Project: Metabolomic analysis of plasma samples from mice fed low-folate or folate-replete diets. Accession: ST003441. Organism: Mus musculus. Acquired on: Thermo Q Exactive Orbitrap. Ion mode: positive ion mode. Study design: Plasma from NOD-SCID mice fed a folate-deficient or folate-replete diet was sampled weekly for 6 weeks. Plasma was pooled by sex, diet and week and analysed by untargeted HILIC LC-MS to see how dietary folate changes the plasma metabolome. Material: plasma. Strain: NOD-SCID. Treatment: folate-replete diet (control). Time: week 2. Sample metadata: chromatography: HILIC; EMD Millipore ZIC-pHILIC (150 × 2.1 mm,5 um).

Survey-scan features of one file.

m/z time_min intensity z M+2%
1032.491 27.49 8.5e4 - -
1089.529 27.49 1.9e5 - -
1089.405 27.49 1.4e5 2 -
1065.576 27.49 1.3e5 - -
1091.285 27.50 9.7e4 - -
1092.034 27.50 1.6e5 - -
1034.587 27.50 8.9e4 - -
1064.669 27.51 7.6e4 - -
1062.173 27.51 8.3e4 - -
1081.205 27.52 1.1e5 - -
1054.312 27.53 8.0e4 - -
1098.946 27.53 7.8e4 - -
1088.579 27.53 7.8e4 - -
1015.655 27.53 1.5e5 - -
1057.240 27.53 1.1e5 - -
1077.494 27.53 1.1e5 - -
1042.479 27.53 9.9e4 - -
1024.448 27.53 7.4e4 - -
1013.727 27.53 7.4e4 - -
1038.243 27.53 1.2e5 - -
1039.555 27.53 1.1e5 - -
1045.888 27.53 7.9e4 - -
1051.332 27.54 1.0e5 - -
1015.824 27.54 1.0e5 - -
1081.529 27.54 9.7e4 - -
1088.618 27.54 8.8e4 - -
1091.783 27.54 1.4e5 - -
1089.783 27.54 1.2e5 - -
1050.305 27.54 1.1e5 - -
1095.031 27.54 8.7e4 - -
1059.458 27.54 7.6e4 - -
1054.230 27.55 1.1e5 - -
1035.198 27.55 8.8e4 - -
1079.350 27.55 8.4e4 - -
1059.830 27.55 7.8e4 - -
1022.161 27.55 7.8e4 - -
1058.644 27.55 1.0e5 - -
1066.605 27.55 9.2e4 - -
1015.316 27.55 7.7e4 - -
1092.278 27.56 9.6e4 - -
1035.790 27.56 8.0e4 - -
1036.313 27.56 1.8e5 - -
1091.533 27.56 1.3e5 - -
1038.756 27.56 1.2e5 - -
1086.760 27.56 1.2e5 - -
1074.941 27.56 7.9e4 - -
1094.077 27.57 8.3e4 - -
1089.537 27.57 1.8e5 2 -
1075.414 27.57 1.2e5 - -
1075.005 27.57 8.3e4 - -
1064.213 27.57 7.6e4 - -
1091.410 27.58 1.5e5 1 -
1036.348 27.58 9.6e4 - -
1096.891 27.58 9.2e4 - -
1044.353 27.58 8.8e4 - -
1092.655 27.58 8.7e4 - -
1080.979 27.58 1.1e5 - -
1099.265 27.58 7.9e4 - -
1074.018 27.58 7.9e4 - -
1059.684 27.58 7.5e4 - -
1072.790 27.59 9.6e4 - -
1035.057 27.59 9.0e4 - -
1029.233 27.59 8.4e4 - -
1041.155 27.59 7.7e4 - -
1074.494 27.60 1.2e5 - -
1089.159 27.60 1.1e5 - -
1064.531 27.60 1.0e5 - -
1076.980 27.61 9.4e4 - -
1027.203 27.61 8.2e4 - -
1015.820 27.61 7.7e4 - -
1032.988 27.61 7.5e4 - -
1034.391 27.61 1.3e5 - -
1095.872 27.61 8.2e4 - -
1099.951 27.61 7.6e4 - -
1091.910 27.62 1.2e5 - -
1068.275 27.62 1.2e5 - -
1087.406 27.62 9.0e4 - -
1055.274 27.62 8.0e4 - -
1078.200 27.62 7.4e4 - -
1049.211 27.62 8.1e4 - -
1092.151 27.63 8.9e4 - -
1093.767 27.64 9.8e4 - -
1015.987 27.64 9.6e4 - -
1080.771 27.64 8.1e4 - -
1027.512 27.64 8.7e4 - -
1092.526 27.66 1.1e5 - -
1090.779 27.67 8.5e4 2 -
1042.681 27.67 7.9e4 1 -
1083.683 27.68 8.2e4 - -
1091.785 27.70 1.2e5 - -
1075.632 27.71 9.0e4 - -
1092.034 27.71 7.4e4 - -
1015.316 27.75 8.2e4 - -
1089.410 27.86 7.4e4 - -
